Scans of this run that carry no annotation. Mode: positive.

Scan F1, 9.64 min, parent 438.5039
(184.0730 12%)
(264.2680 3%)
(438.5038 100%)

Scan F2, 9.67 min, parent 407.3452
(82.0680 2%)
(86.0972 4%)
(124.9983 9%)
(184.0729 100%)
(185.0762 5%)
(264.2687 64%)
(265.2722 11%)
(266.2713 2%)

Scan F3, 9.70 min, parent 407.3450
(86.0980 2%)
(124.9981 8%)
(184.0734 100%)
(185.0727 6%)
(264.2691 61%)
(265.2715 13%)

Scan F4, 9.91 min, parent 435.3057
(86.0978 10%)
(125.0012 17%)
(171.0338 9%)
(183.0342 10%)
(184.0726 100%)
(197.0511 8%)
(213.0048 9%)
(264.2666 38%)
(265.2704 12%)
(270.0163 11%)

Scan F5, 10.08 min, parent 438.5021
(125.0010 3%)
(184.0736 22%)
(264.2694 10%)
(438.5038 100%)

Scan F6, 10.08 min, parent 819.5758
(184.0731 100%)
(185.0764 15%)
(186.0773 7%)
(354.2796 2%)
(633.5767 3%)
(677.5505 42%)
(678.5537 19%)
(679.5560 6%)

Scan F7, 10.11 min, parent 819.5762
(184.0731 100%)
(185.0767 14%)
(186.0772 8%)
(293.2817 2%)
(354.2786 2%)
(367.3203 2%)
(633.5828 3%)
(677.5503 42%)
(678.5540 19%)
(679.5593 7%)
(815.6913 2%)

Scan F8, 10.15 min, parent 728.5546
(135.1186 6%)
(146.9811 7%)
(184.0726 21%)
(265.2524 4%)
(305.2819 4%)
(308.2946 5%)
(337.2733 34%)
(338.2759 8%)
(339.2888 100%)
(340.2937 15%)
(388.2613 4%)
(390.2754 14%)
(523.4717 4%)
(545.4558 4%)
(587.5424 6%)
(589.5206 12%)
(590.5186 4%)
(669.4507 6%)

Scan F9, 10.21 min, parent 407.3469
(86.0979 4%)
(124.9997 9%)
(184.0731 100%)
(185.0748 6%)
(264.2682 58%)
(265.2721 10%)

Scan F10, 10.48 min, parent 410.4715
(86.0979 4%)
(104.1077 3%)
(124.9997 6%)
(184.0725 37%)
(185.0785 4%)
(264.2694 18%)
(265.2729 8%)
(410.4724 100%)

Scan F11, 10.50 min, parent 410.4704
(125.0014 4%)
(184.0732 24%)
(185.0786 4%)
(186.2215 3%)
(264.2701 13%)
(265.2632 5%)
(410.4721 100%)

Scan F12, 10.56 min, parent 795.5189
(133.1034 5%)
(147.1166 5%)
(184.0736 100%)
(185.0779 8%)
(313.2727 11%)
(333.2835 6%)
(407.3151 24%)
(408.3235 5%)
(487.2848 6%)
(623.5013 66%)
(624.5076 32%)
(625.5110 8%)
(651.5333 31%)
(652.5359 19%)
(653.5464 11%)
(655.5670 10%)
(657.5405 5%)
(792.5840 6%)

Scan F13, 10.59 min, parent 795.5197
(184.0731 100%)
(185.0764 7%)
(195.0040 7%)
(239.2389 5%)
(313.2735 18%)
(385.2703 6%)
(407.3156 12%)
(487.2831 4%)
(623.5016 58%)
(624.5067 31%)
(625.5138 7%)
(651.5301 22%)
(652.5372 10%)
(653.5491 8%)
(654.5577 5%)
(655.5640 11%)
(656.5803 5%)
(657.5571 5%)

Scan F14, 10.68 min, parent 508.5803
(506.5283 11%)
(508.5803 100%)

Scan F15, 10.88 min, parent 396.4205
(144.1392 16%)
(184.0713 8%)
(264.2690 4%)
(396.4211 100%)

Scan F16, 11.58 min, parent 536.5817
(264.2678 5%)
(280.2645 8%)
(282.2791 13%)
(534.5544 6%)
(536.5806 100%)

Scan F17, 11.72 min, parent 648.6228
(252.2686 9%)
(264.2682 100%)
(265.2718 24%)
(266.2704 2%)
(282.2776 17%)
(283.2833 6%)
(612.6071 2%)
(630.6196 11%)
(631.6248 3%)

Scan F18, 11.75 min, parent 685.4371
(683.4407 2%)
(685.4357 100%)

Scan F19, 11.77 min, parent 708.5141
(439.2018 9%)
(440.2055 4%)
(495.2655 60%)
(496.2671 22%)
(497.2693 3%)
(551.2401 3%)
(551.3284 92%)
(552.3327 35%)
(553.3342 6%)
(607.3907 87%)
(608.3922 50%)
(609.3962 9%)
(663.4541 100%)
(664.4588 47%)
(665.4612 11%)
(708.5138 3%)

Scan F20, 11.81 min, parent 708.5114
(439.2036 11%)
(440.2052 3%)
(495.2662 70%)
(496.2685 24%)
(497.2720 4%)
(551.3289 91%)
(552.3333 34%)
(553.3386 6%)
(607.3905 100%)
(608.3940 47%)
(609.3970 8%)
(663.4537 93%)
(664.4569 44%)
(665.4620 10%)
(708.5103 3%)

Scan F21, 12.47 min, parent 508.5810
(506.5231 11%)
(508.5817 100%)

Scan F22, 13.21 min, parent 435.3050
(86.0975 10%)
(124.9988 6%)
(142.9981 6%)
(156.9957 5%)
(181.0527 6%)
(184.0730 100%)
(185.0771 11%)
(256.0039 8%)
(258.0052 7%)
(264.2685 48%)
(265.2723 9%)
(270.0145 6%)

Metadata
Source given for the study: food metagenome
Acquired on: maXis
Setting: solid material, frozen
Material: Rat
Method: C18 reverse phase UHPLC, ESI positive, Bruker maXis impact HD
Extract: ethanol-water (19:1)
Data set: GFOP - Food - Beverage - Data set 1
